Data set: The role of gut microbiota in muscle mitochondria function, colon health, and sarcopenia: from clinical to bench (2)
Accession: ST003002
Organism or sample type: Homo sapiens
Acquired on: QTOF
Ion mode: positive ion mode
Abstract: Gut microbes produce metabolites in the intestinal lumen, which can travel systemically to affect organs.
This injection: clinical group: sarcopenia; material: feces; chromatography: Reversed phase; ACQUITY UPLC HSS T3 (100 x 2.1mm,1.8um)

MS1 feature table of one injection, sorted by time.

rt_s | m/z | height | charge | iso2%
159 | 285.143 | 5.6e2 | - | -
159 | 153.980 | 3.4e2 | - | -
159 | 214.108 | 1.0e3 | - | -
159 | 182.081 | 7.1e2 | - | -
159 | 295.126 | 5.6e2 | - | -
159 | 450.211 | 4.5e2 | - | -
160 | 277.155 | 1.1e3 | - | -
160 | 246.079 | 5.3e2 | - | -
160 | 89.060 | 4.3e2 | - | -
160 | 230.103 | 3.5e2 | - | -
160 | 338.967 | 3.1e2 | - | -
161 | 215.089 | 3.4e2 | - | -
161 | 214.086 | 9.1e2 | - | -
161 | 277.129 | 4.9e2 | - | -
162 | 176.989 | 4.0e2 | - | -
162 | 107.967 | 3.2e2 | - | -
162 | 265.105 | 3.1e2 | - | -
162 | 207.102 | 2.9e2 | - | -
162 | 156.977 | 2.5e2 | - | -
162 | 259.939 | 3.1e2 | - | -
163 | 142.123 | 1.1e3 | - | -
163 | 287.207 | 8.9e2 | - | -
163 | 239.116 | 9.8e2 | - | -
163 | 288.136 | 4.3e2 | - | -
163 | 143.019 | 4.0e2 | - | -
164 | 339.264 | 6.1e2 | - | -
164 | 359.228 | 5.4e2 | - | -
164 | 97.065 | 4.8e2 | - | -
164 | 146.059 | 4.2e2 | - | -
164 | 239.089 | 2.8e2 | - | -
165 | 292.111 | 6.2e2 | - | -
165 | 215.083 | 6.3e2 | - | -
165 | 264.134 | 6.1e2 | - | -
165 | 285.166 | 5.3e2 | - | -
165 | 91.015 | 3.4e2 | - | -
165 | 209.154 | 2.3e2 | - | -
166 | 123.044 | 7.1e2 | - | -
166 | 180.102 | 6.8e2 | - | -
166 | 247.058 | 4.9e2 | - | -
166 | 86.061 | 4.2e2 | - | -
